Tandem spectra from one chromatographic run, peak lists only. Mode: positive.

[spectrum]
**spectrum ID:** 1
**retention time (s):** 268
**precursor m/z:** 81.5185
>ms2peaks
(79.016 100)
(79.056 11)

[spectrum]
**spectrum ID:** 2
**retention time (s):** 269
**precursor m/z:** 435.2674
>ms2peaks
(157.100 8)
(169.116 9)
(171.101 11)
(217.122 9)
(223.104 12)
(225.109 9)
(226.125 8)
(227.129 17)
(255.069 11)
(259.131 9)
(293.136 10)
(355.173 10)
(379.207 10)
(415.226 9)
(416.235 26)
(433.217 11)
(433.258 33)
(435.270 100)

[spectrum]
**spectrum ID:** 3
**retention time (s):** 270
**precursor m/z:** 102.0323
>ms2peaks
(79.018 72)
(84.961 11)
(88.023 100)
(90.002 19)
(91.021 20)
(97.027 37)

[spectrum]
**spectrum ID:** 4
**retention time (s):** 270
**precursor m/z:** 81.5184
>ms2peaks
(79.016 100)

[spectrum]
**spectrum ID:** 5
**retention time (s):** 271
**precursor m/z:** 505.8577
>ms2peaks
(156.066 21)
(188.926 14)
(190.941 21)
(206.940 20)
(216.932 17)
(250.968 55)
(251.968 16)
(252.967 45)
(268.987 11)
(271.862 12)
(314.932 100)
(315.934 21)
(316.929 52)
(317.935 12)
(503.337 13)
(503.868 14)
(504.288 12)
(505.855 30)

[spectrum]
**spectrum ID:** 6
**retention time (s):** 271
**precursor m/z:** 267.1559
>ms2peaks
(123.082 16)
(179.123 19)
(185.931 17)
(186.140 22)
(191.109 28)
(208.169 20)
(211.936 22)
(215.132 16)
(220.049 21)
(225.037 19)
(243.106 19)
(244.971 19)
(247.175 17)
(249.147 29)
(251.196 16)
(252.953 17)
(254.119 16)
(267.157 100)

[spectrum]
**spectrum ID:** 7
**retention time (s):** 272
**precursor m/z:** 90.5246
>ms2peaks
(79.016 60)
(79.869 6)
(80.015 18)
(88.003 33)
(88.021 100)

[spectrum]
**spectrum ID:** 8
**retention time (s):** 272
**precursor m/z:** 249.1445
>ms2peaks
(97.990 11)
(121.099 16)
(154.055 14)
(162.076 11)
(172.093 18)
(177.068 15)
(181.124 12)
(183.974 11)
(187.037 13)
(191.104 13)
(201.996 13)
(208.169 10)
(218.959 11)
(219.106 11)
(228.102 12)
(238.089 14)
(238.117 12)
(249.147 100)

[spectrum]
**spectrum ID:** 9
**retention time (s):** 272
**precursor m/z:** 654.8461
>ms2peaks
(182.108 30)
(207.062 30)
(247.087 31)
(275.124 30)
(295.085 39)
(295.194 32)
(295.803 30)
(337.101 31)
(337.196 35)
(337.924 100)
(338.109 31)
(339.176 31)
(339.916 99)
(355.920 31)
(373.078 30)
(439.707 30)
(451.199 45)
(562.244 32)

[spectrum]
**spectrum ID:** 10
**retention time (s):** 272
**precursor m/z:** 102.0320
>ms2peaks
(78.994 9)
(79.016 85)
(80.020 13)
(80.070 4)
(81.061 4)
(82.021 12)
(87.950 8)
(88.021 91)
(88.090 4)
(89.023 13)
(91.028 21)
(91.997 3)
(97.028 100)
(97.862 5)
(99.004 10)
(100.034 12)

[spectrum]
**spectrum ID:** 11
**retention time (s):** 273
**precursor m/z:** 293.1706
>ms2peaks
(97.102 68)
(123.040 100)
(135.114 83)
(153.056 93)
(175.071 95)
(198.190 70)
(230.954 68)
(231.091 72)
(235.092 77)
(235.127 63)
(249.141 61)
(251.118 80)
(257.034 62)
(272.108 67)
(275.195 80)
(280.111 68)
(283.140 78)
(291.180 70)

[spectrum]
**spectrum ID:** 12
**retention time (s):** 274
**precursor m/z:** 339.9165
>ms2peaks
(111.051 74)
(123.080 91)
(139.052 73)
(140.983 75)
(169.044 87)
(200.088 82)
(208.934 84)
(209.045 87)
(228.126 82)
(233.098 78)
(245.093 71)
(281.195 91)
(296.077 100)
(303.143 71)
(306.670 74)
(316.117 73)
(328.140 77)
(334.141 71)

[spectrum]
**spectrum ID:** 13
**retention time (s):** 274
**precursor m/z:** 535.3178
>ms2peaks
(111.043 52)
(188.103 31)
(195.073 32)
(230.072 36)
(261.141 29)
(263.184 37)
(273.107 29)
(324.036 31)
(327.376 40)
(332.208 31)
(335.174 46)
(349.205 31)
(397.229 34)
(445.195 31)
(475.296 30)
(524.291 37)
(532.358 32)
(533.318 100)

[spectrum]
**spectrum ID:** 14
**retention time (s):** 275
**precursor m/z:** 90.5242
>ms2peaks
(79.017 32)
(88.002 35)
(88.021 100)
(88.071 4)
(89.002 11)

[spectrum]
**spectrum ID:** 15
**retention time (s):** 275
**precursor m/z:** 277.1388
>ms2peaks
(80.954 11)
(93.069 14)
(99.083 14)
(107.083 12)
(123.038 13)
(125.095 14)
(159.047 11)
(187.116 13)
(199.028 14)
(199.135 13)
(219.071 13)
(227.072 11)
(229.988 13)
(235.089 15)
(239.064 13)
(259.142 13)
(264.127 13)
(277.142 100)

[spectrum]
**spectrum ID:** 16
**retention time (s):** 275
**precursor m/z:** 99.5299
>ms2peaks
(79.001 85)
(79.019 85)
(82.014 77)
(88.002 96)
(88.017 92)
(90.945 34)
(91.026 41)
(97.010 100)

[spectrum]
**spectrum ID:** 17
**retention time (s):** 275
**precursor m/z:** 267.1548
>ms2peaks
(135.116 21)
(139.040 20)
(151.112 19)
(155.106 18)
(177.023 20)
(196.113 24)
(199.934 20)
(208.937 19)
(223.068 22)
(225.148 20)
(225.187 19)
(231.136 21)
(239.116 21)
(249.141 19)
(251.733 23)
(261.060 29)
(265.131 18)
(267.153 100)

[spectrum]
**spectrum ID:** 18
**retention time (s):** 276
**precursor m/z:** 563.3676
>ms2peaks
(123.056 5)
(125.071 5)
(166.091 5)
(173.097 5)
(205.082 6)
(223.098 5)
(223.131 5)
(245.108 5)
(249.125 5)
(262.113 7)
(306.182 6)
(327.128 7)
(452.079 5)
(481.220 6)
(530.924 6)
(561.263 6)
(561.344 24)
(563.375 100)

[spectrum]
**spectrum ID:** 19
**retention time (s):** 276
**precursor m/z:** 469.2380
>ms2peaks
(97.063 37)
(99.043 23)
(101.064 23)
(172.085 21)
(237.132 22)
(240.231 21)
(275.196 23)
(283.170 22)
(333.192 21)
(363.131 22)
(394.251 23)
(409.266 20)
(443.743 22)
(451.190 21)
(451.262 20)
(467.239 42)
(467.276 31)
(469.244 100)

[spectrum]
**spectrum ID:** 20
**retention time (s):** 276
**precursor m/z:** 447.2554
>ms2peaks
(84.052 46)
(107.083 45)
(121.086 61)
(188.081 45)
(204.900 47)
(206.127 47)
(219.059 48)
(243.161 45)
(245.139 100)
(246.150 47)
(263.129 51)
(272.157 46)
(276.108 55)
(281.078 53)
(317.077 48)
(337.015 47)
(427.237 58)
(434.194 46)

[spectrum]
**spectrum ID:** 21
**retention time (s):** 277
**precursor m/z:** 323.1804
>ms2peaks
(83.044 21)
(125.092 24)
(134.096 27)
(185.121 24)
(211.004 27)
(212.119 24)
(243.081 31)
(247.069 25)
(260.109 22)
(278.181 24)
(297.164 22)
(301.067 23)
(301.105 21)
(314.156 30)
(314.241 27)
(321.166 29)
(321.206 23)
(323.183 100)

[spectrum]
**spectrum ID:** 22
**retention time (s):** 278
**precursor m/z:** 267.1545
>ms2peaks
(112.026 56)
(123.115 55)
(140.016 56)
(165.100 56)
(182.132 81)
(186.132 61)
(189.046 49)
(217.107 50)
(226.101 73)
(233.161 50)
(233.986 54)
(244.930 61)
(248.108 63)
(248.977 58)
(251.199 62)
(259.141 62)
(263.930 52)
(267.158 100)

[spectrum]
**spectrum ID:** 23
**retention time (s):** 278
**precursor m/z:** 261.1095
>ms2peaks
(91.045 20)
(97.029 27)
(111.114 22)
(121.105 17)
(144.981 16)
(151.053 21)
(157.108 21)
(169.031 17)
(201.117 19)
(203.038 16)
(223.095 21)
(225.184 19)
(227.057 24)
(229.077 18)
(242.240 20)
(248.099 27)
(249.119 26)
(261.112 100)

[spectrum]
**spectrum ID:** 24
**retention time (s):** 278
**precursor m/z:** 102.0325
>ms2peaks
(79.016 98)
(79.086 6)
(83.017 18)
(84.958 12)
(88.023 100)
(88.060 6)
(88.109 4)
(89.934 5)
(90.943 4)
(91.027 14)
(91.119 4)
(97.025 57)
(97.043 15)
(100.008 14)
(100.030 15)
(102.031 12)

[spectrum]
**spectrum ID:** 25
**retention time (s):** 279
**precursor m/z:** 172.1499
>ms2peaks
(85.099 7)
(88.950 5)
(114.093 7)
(115.106 10)
(122.084 6)
(128.106 33)
(129.099 7)
(129.972 7)
(132.001 7)
(133.028 7)
(142.119 27)
(143.121 6)
(148.018 7)
(150.014 13)
(154.116 8)
(156.141 11)
(168.136 12)
(172.150 100)

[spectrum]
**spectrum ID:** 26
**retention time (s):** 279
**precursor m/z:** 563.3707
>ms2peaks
(190.156 6)
(211.036 6)
(228.135 6)
(229.086 6)
(238.117 6)
(249.147 6)
(269.125 6)
(294.859 7)
(295.143 6)
(296.170 6)
(323.119 7)
(343.279 9)
(365.275 16)
(508.260 6)
(561.334 9)
(561.353 9)
(561.396 7)
(563.376 100)

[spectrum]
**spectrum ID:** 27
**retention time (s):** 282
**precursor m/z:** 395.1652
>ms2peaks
(115.055 3)
(127.109 3)
(173.047 4)
(176.100 4)
(185.104 4)
(187.152 3)
(209.118 3)
(251.120 3)
(277.223 3)
(309.146 4)
(333.057 3)
(358.232 3)
(377.086 4)
(378.242 3)
(382.185 3)
(393.222 4)
(393.307 3)
(395.168 100)

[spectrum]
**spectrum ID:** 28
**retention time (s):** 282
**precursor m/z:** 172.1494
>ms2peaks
(93.069 9)
(97.102 12)
(100.074 10)
(113.947 7)
(114.090 12)
(116.079 11)
(128.104 38)
(132.000 17)
(132.904 9)
(140.105 10)
(142.122 30)
(144.095 8)
(148.013 7)
(150.013 17)
(155.109 8)
(156.139 8)
(170.153 10)
(172.150 100)

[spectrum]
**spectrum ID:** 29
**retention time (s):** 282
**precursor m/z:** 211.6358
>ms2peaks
(84.960 22)
(95.081 19)
(109.065 20)
(149.061 35)
(160.063 18)
(172.152 20)
(179.065 19)
(183.154 18)
(185.085 22)
(191.122 25)
(192.090 19)
(200.088 17)
(200.130 100)
(200.254 22)
(201.136 20)
(202.154 18)
(204.180 18)
(209.132 50)

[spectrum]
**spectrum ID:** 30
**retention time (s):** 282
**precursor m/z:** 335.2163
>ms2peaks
(111.076 17)
(137.055 21)
(169.018 18)
(203.029 22)
(221.093 24)
(223.059 25)
(241.068 21)
(252.134 18)
(266.123 21)
(280.237 20)
(282.210 25)
(295.129 17)
(299.185 17)
(300.190 16)
(317.147 17)
(317.218 22)
(333.166 57)
(335.218 100)

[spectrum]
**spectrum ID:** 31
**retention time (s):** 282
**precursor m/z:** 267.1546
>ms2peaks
(87.045 26)
(93.071 30)
(101.058 26)
(111.078 26)
(115.084 27)
(121.068 25)
(123.115 28)
(149.059 30)
(189.103 28)
(195.097 28)
(215.080 29)
(229.062 25)
(236.100 27)
(237.156 25)
(249.149 26)
(250.178 25)
(256.128 27)
(267.155 100)

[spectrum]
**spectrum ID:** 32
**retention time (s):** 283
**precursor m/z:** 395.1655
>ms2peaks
(107.096 9)
(119.083 15)
(133.021 13)
(133.090 10)
(143.109 10)
(166.091 10)
(177.105 11)
(226.080 10)
(236.124 11)
(265.143 10)
(267.131 11)
(271.130 11)
(295.232 9)
(379.243 12)
(383.158 10)
(393.223 25)
(393.244 27)
(395.167 100)

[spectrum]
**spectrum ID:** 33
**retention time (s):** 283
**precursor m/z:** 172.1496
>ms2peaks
(84.958 19)
(101.060 22)
(111.087 25)
(111.139 9)
(113.136 28)
(129.105 26)
(132.007 28)
(134.945 18)
(148.974 22)
(150.007 25)
(154.126 31)
(155.084 24)
(156.135 26)
(172.146 100)

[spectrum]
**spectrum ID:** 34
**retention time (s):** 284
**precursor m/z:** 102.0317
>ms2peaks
(79.016 42)
(79.097 4)
(84.956 12)
(88.022 100)
(90.017 12)
(91.020 4)
(97.027 64)
(100.024 14)
(100.110 6)

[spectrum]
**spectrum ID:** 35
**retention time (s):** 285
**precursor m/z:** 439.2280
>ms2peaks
(155.109 14)
(159.148 15)
(160.925 14)
(210.109 14)
(227.051 17)
(229.146 14)
(237.080 16)
(249.147 14)
(267.088 14)
(271.120 14)
(285.129 13)
(319.302 14)
(335.153 15)
(389.126 14)
(421.290 14)
(424.232 14)
(437.241 34)
(439.228 100)

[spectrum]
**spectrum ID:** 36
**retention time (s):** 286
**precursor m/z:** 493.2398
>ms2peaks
(125.029 17)
(139.049 16)
(226.087 19)
(270.125 19)
(272.210 19)
(275.077 17)
(309.209 19)
(323.155 20)
(355.150 19)
(366.095 18)
(380.169 18)
(440.295 18)
(455.173 18)
(475.322 18)
(487.316 20)
(491.242 26)
(491.295 38)
(493.245 100)

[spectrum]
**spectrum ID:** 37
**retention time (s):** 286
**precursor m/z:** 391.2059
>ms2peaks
(139.047 23)
(149.022 24)
(175.113 27)
(190.065 30)
(193.132 30)
(230.039 28)
(233.259 26)
(275.160 23)
(279.115 23)
(320.720 23)
(351.111 26)
(359.677 28)
(360.689 24)
(373.224 27)
(375.226 27)
(376.213 25)
(389.221 31)
(391.210 100)

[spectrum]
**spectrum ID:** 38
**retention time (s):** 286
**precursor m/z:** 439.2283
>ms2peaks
(97.100 19)
(111.114 16)
(133.102 16)
(181.054 20)
(187.130 17)
(215.062 16)
(215.997 16)
(227.105 21)
(244.140 16)
(253.137 17)
(258.734 16)
(266.117 17)
(292.247 16)
(313.148 17)
(334.270 16)
(335.278 18)
(437.246 37)
(439.228 100)

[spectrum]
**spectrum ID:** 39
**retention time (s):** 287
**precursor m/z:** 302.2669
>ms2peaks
(119.086 11)
(176.097 11)
(184.182 11)
(191.077 13)
(209.053 17)
(211.025 11)
(236.233 36)
(248.232 11)
(264.235 38)
(265.144 12)
(266.244 100)
(267.250 22)
(281.098 11)
(284.257 33)
(285.160 13)
(286.262 12)
(289.163 12)
(302.271 33)

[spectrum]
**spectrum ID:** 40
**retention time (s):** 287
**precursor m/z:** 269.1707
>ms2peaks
(99.037 18)
(109.105 16)
(117.081 16)
(134.098 16)
(175.108 15)
(183.098 16)
(193.137 15)
(196.072 18)
(207.203 20)
(221.988 18)
(223.130 45)
(224.119 16)
(240.238 18)
(249.122 22)
(250.185 15)
(258.133 20)
(264.108 15)
(269.174 100)

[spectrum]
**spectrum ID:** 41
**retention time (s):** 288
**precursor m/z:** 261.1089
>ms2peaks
(127.109 45)
(133.054 29)
(143.058 25)
(162.944 29)
(167.070 24)
(167.096 20)
(168.049 28)
(197.046 24)
(199.073 12)
(202.132 37)
(203.149 23)
(219.135 31)
(229.047 21)
(238.944 18)
(245.074 23)
(251.149 27)
(259.119 25)
(261.112 100)

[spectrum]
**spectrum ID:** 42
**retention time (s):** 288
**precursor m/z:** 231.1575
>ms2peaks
(97.102 57)
(118.069 52)
(121.101 45)
(139.113 57)
(140.115 49)
(141.108 43)
(150.101 46)
(173.068 40)
(178.089 51)
(185.121 39)
(189.060 51)
(194.995 44)
(200.129 48)
(207.059 39)
(213.144 44)
(216.144 43)
(220.118 50)
(231.161 100)

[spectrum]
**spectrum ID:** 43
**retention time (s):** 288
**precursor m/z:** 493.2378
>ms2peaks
(125.095 34)
(184.077 36)
(190.945 36)
(221.069 34)
(225.076 38)
(249.110 37)
(274.192 39)
(277.096 38)
(289.156 34)
(327.207 38)
(377.694 39)
(433.163 35)
(461.787 35)
(472.796 38)
(473.278 46)
(475.661 36)
(491.275 100)
(493.236 87)

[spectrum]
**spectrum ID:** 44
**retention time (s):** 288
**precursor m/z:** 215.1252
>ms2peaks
(97.987 7)
(105.054 100)
(124.076 7)
(129.128 7)
(131.107 8)
(135.054 10)
(169.155 7)
(170.067 8)
(182.087 8)
(184.093 6)
(185.143 9)
(191.950 8)
(193.049 8)
(193.118 9)
(205.071 9)
(208.106 9)
(212.145 7)
(215.122 17)

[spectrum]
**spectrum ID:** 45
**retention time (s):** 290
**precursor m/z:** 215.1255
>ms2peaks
(95.087 14)
(97.993 12)
(104.871 12)
(105.054 100)
(106.063 16)
(133.930 14)
(136.064 18)
(151.977 14)
(157.021 16)
(174.900 15)
(174.964 12)
(175.114 12)
(179.102 17)
(185.040 12)
(193.087 18)
(199.090 11)
(203.058 14)
(207.131 18)

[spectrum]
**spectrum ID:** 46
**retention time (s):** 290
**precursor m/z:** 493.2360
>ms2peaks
(95.056 11)
(123.080 11)
(135.082 12)
(139.050 11)
(161.133 10)
(177.113 11)
(194.090 11)
(240.179 11)
(263.081 11)
(287.150 11)
(302.115 12)
(303.077 13)
(390.168 11)
(415.149 11)
(491.260 19)
(491.313 14)
(491.328 18)
(493.243 100)

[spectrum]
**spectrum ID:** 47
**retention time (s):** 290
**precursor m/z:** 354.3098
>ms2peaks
(84.958 25)
(103.089 28)
(123.058 26)
(141.094 27)
(167.107 38)
(171.099 28)
(192.027 32)
(228.147 25)
(229.107 26)
(243.224 28)
(254.250 34)
(282.281 44)
(293.211 39)
(302.245 31)
(320.260 96)
(337.281 36)
(352.226 26)
(354.308 100)

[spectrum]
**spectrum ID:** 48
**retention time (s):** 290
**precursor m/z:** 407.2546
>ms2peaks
(99.043 24)
(105.056 26)
(121.038 23)
(139.049 42)
(157.098 25)
(169.153 24)
(215.124 60)
(251.102 25)
(295.126 24)
(301.088 23)
(365.104 24)
(366.157 24)
(366.801 24)
(379.208 32)
(380.216 27)
(383.183 25)
(405.229 39)
(407.250 100)

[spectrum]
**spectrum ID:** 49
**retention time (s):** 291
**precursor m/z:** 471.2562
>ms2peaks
(124.118 28)
(155.107 29)
(163.111 42)
(209.109 28)
(227.128 100)
(245.135 67)
(267.193 31)
(273.071 30)
(283.154 45)
(310.127 31)
(355.151 30)
(363.006 30)
(452.219 28)
(453.251 38)
(453.299 42)
(454.248 36)
(455.350 38)
(469.165 30)

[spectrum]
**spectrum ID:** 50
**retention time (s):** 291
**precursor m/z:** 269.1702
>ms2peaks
(123.124 9)
(144.017 9)
(162.188 8)
(192.057 9)
(206.944 10)
(209.058 7)
(211.149 9)
(211.204 10)
(217.037 10)
(219.130 10)
(223.119 7)
(229.958 7)
(235.157 7)
(237.117 9)
(240.232 100)
(245.068 9)
(250.132 11)
(254.249 13)

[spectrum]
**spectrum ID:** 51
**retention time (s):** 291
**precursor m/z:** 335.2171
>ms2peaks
(85.061 10)
(99.039 11)
(109.099 21)
(111.074 8)
(127.042 9)
(135.121 13)
(171.112 8)
(225.112 10)
(233.119 9)
(259.070 10)
(262.126 12)
(306.127 9)
(307.183 10)
(311.193 11)
(314.128 9)
(333.170 11)
(333.226 10)
(335.217 100)

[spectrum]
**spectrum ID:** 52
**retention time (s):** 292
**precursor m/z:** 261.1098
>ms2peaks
(84.958 25)
(105.066 24)
(124.113 18)
(136.052 20)
(137.071 37)
(138.051 27)
(165.082 23)
(197.018 24)
(213.152 29)
(215.083 23)
(221.075 30)
(228.097 23)
(229.077 26)
(240.130 25)
(241.133 23)
(245.055 25)
(248.171 27)
(261.110 100)

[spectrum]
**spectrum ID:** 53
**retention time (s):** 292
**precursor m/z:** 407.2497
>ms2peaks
(95.087 37)
(111.114 26)
(121.040 30)
(135.079 23)
(139.047 45)
(219.026 23)
(266.079 29)
(267.118 24)
(293.218 23)
(294.152 25)
(323.203 27)
(351.171 24)
(363.233 25)
(370.185 23)
(387.844 33)
(393.031 26)
(405.226 49)
(407.250 100)

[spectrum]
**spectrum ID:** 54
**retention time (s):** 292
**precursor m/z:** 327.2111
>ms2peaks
(97.098 39)
(107.969 32)
(123.055 71)
(177.092 37)
(181.097 35)
(191.109 37)
(224.152 33)
(227.198 37)
(232.038 36)
(245.072 47)
(245.186 37)
(276.138 34)
(291.196 100)
(295.786 37)
(298.167 37)
(309.153 54)
(309.200 46)
(325.206 33)

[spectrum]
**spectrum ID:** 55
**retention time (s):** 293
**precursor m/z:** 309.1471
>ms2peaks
(115.059 12)
(117.070 18)
(117.959 13)
(130.045 12)
(139.078 19)
(161.058 38)
(162.064 15)
(169.096 12)
(207.108 12)
(211.143 14)
(223.089 14)
(229.082 17)
(260.129 14)
(263.200 12)
(267.104 20)
(294.128 17)
(307.187 14)
(309.150 100)

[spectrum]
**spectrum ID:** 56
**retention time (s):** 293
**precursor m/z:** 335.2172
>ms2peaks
(85.039 79)
(95.085 72)
(109.024 79)
(127.034 82)
(166.099 97)
(184.072 96)
(189.115 78)
(201.775 85)
(227.024 71)
(235.184 91)
(245.071 76)
(275.170 79)
(287.160 89)
(298.232 79)
(307.204 70)
(325.151 96)
(333.169 72)
(333.215 100)

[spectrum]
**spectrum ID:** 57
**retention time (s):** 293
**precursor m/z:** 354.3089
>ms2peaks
(95.086 22)
(114.094 19)
(117.068 25)
(123.113 20)
(125.098 32)
(149.098 22)
(177.126 20)
(200.080 20)
(226.203 20)
(254.246 54)
(278.252 22)
(303.226 29)
(311.302 19)
(320.256 85)
(324.151 25)
(337.292 27)
(345.177 19)
(354.309 100)

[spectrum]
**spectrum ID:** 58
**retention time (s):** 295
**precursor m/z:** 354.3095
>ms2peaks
(97.063 53)
(138.124 54)
(140.072 46)
(167.065 50)
(192.140 49)
(213.207 47)
(226.222 51)
(241.037 48)
(246.116 48)
(254.202 56)
(254.246 84)
(265.255 47)
(303.243 59)
(311.323 46)
(320.260 100)
(337.287 53)
(338.287 46)
(344.206 48)

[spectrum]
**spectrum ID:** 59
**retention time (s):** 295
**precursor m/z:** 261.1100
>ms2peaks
(105.069 59)
(126.966 56)
(145.086 71)
(165.162 58)
(168.077 84)
(179.041 63)
(193.157 59)
(195.078 73)
(206.087 73)
(208.083 70)
(209.075 78)
(218.085 64)
(229.110 64)
(230.112 66)
(234.088 100)
(241.102 63)
(243.146 65)
(250.119 72)

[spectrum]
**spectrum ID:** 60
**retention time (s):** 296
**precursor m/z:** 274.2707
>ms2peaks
(95.089 12)
(106.091 11)
(109.099 13)
(111.114 11)
(125.098 13)
(135.114 10)
(137.136 11)
(161.148 10)
(201.171 14)
(203.174 19)
(208.086 11)
(221.186 19)
(226.955 12)
(237.086 11)
(239.088 13)
(239.190 10)
(256.261 24)
(274.274 100)

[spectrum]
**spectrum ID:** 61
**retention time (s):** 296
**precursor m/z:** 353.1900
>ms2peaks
(138.131 27)
(147.061 35)
(167.070 24)
(181.022 22)
(203.024 22)
(211.068 28)
(231.051 24)
(236.131 28)
(237.154 25)
(243.168 25)
(245.093 26)
(277.144 29)
(277.244 22)
(282.291 22)
(319.192 25)
(320.248 40)
(351.213 37)
(353.191 100)

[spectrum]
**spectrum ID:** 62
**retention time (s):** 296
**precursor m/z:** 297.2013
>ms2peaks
(95.087 21)
(109.103 21)
(123.116 23)
(127.075 21)
(153.093 20)
(179.134 21)
(199.082 23)
(240.227 27)
(245.108 23)
(248.055 23)
(252.204 23)
(257.289 26)
(259.160 22)
(262.074 26)
(274.721 22)
(279.129 31)
(279.197 33)
(297.204 100)

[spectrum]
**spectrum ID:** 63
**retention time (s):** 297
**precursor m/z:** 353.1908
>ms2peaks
(107.088 24)
(158.075 24)
(172.043 25)
(187.059 24)
(198.179 23)
(212.090 25)
(218.932 19)
(249.179 23)
(271.137 23)
(276.062 23)
(281.214 20)
(303.243 21)
(313.152 21)
(317.215 24)
(320.248 27)
(331.172 23)
(351.212 41)
(353.191 100)

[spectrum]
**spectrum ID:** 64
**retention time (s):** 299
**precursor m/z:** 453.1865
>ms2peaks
(89.057 10)
(119.081 11)
(147.119 10)
(173.178 11)
(179.134 10)
(231.066 11)
(277.219 10)
(295.172 10)
(297.123 10)
(346.658 10)
(391.211 14)
(404.289 10)
(412.303 11)
(413.104 10)
(423.147 10)
(424.253 13)
(451.275 13)
(453.190 100)

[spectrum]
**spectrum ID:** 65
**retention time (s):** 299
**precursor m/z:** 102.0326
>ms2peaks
(79.016 71)
(81.996 2)
(82.019 13)
(84.960 10)
(88.021 100)
(88.058 3)
(91.026 22)
(91.064 4)
(91.913 6)
(97.027 12)
(98.121 15)
(100.031 14)

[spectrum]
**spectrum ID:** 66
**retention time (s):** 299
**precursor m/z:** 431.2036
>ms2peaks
(105.075 22)
(133.064 100)
(134.069 22)
(136.917 19)
(279.123 21)
(297.131 90)
(298.272 53)
(305.103 19)
(306.109 17)
(323.124 27)
(324.124 23)
(341.123 36)
(343.128 21)
(343.189 19)
(359.138 17)
(365.157 20)
(367.126 20)
(429.253 17)

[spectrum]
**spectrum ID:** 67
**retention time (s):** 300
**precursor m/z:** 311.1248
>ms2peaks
(97.101 8)
(125.064 8)
(139.116 8)
(142.936 44)
(143.006 8)
(150.135 8)
(151.112 15)
(161.092 9)
(163.078 8)
(167.103 9)
(169.132 8)
(174.948 9)
(177.123 8)
(185.118 8)
(233.171 9)
(295.229 8)
(309.125 8)
(311.127 100)

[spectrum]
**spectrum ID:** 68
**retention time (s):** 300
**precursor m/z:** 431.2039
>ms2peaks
(133.063 100)
(136.918 27)
(154.930 27)
(211.134 22)
(226.155 29)
(298.276 68)
(306.118 25)
(324.121 21)
(341.133 41)
(342.134 26)
(346.129 23)
(359.140 28)
(360.146 22)
(364.148 37)
(365.156 40)
(366.140 24)
(382.147 28)
(400.168 23)

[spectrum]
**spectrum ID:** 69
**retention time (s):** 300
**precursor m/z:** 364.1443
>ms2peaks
(125.062 35)
(136.918 72)
(149.098 36)
(154.929 47)
(190.955 38)
(191.071 48)
(206.164 47)
(210.118 41)
(251.096 48)
(251.155 37)
(305.104 67)
(318.241 37)
(321.152 37)
(341.129 63)
(343.136 43)
(345.170 37)
(348.247 100)
(359.139 46)

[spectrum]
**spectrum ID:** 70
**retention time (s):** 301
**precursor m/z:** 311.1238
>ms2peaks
(111.080 6)
(137.094 5)
(142.937 31)
(161.096 6)
(164.109 7)
(164.934 5)
(195.176 6)
(197.056 6)
(210.034 6)
(211.144 5)
(230.199 5)
(239.159 5)
(255.121 6)
(275.232 5)
(290.162 7)
(294.210 7)
(309.162 6)
(311.125 100)

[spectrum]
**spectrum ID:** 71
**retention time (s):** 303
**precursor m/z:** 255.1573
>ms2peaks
(108.082 15)
(109.101 15)
(121.066 17)
(123.118 17)
(135.077 19)
(135.121 30)
(141.967 15)
(143.089 17)
(163.107 64)
(177.163 18)
(181.123 55)
(201.168 18)
(209.117 42)
(210.126 15)
(227.125 100)
(228.129 23)
(237.144 16)
(255.158 57)

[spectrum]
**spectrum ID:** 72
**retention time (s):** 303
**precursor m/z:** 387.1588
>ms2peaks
(136.921 21)
(143.110 16)
(154.929 31)
(155.104 22)
(163.001 44)
(205.162 16)
(305.107 18)
(306.107 18)
(323.121 21)
(341.129 100)
(342.137 21)
(343.163 16)
(345.170 54)
(349.891 25)
(356.167 16)
(359.143 34)
(364.143 40)
(382.156 18)

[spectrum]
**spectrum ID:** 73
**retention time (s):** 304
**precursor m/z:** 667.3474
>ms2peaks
(144.993 4)
(163.003 85)
(164.001 3)
(165.001 3)
(181.014 4)
(223.166 4)
(239.133 2)
(345.172 100)
(346.172 16)
(347.172 5)
(361.132 2)
(367.153 3)
(379.143 3)
(380.153 2)

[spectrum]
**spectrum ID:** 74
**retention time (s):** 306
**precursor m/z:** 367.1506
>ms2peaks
(91.057 3)
(109.105 3)
(136.124 3)
(163.114 3)
(166.975 18)
(167.976 2)
(172.905 3)
(183.174 7)
(184.175 4)
(199.070 3)
(234.156 3)
(245.080 2)
(245.143 6)
(246.150 3)
(311.130 2)
(327.163 2)
(365.228 4)
(367.153 100)

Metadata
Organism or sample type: Homo sapiens
Mass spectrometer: maXis
Extract: ethanol-water (1:1)
Method: maXis Impact, ESI positive
Material: hand skin swab
Time: 4 months after first collection (Time2)
Project: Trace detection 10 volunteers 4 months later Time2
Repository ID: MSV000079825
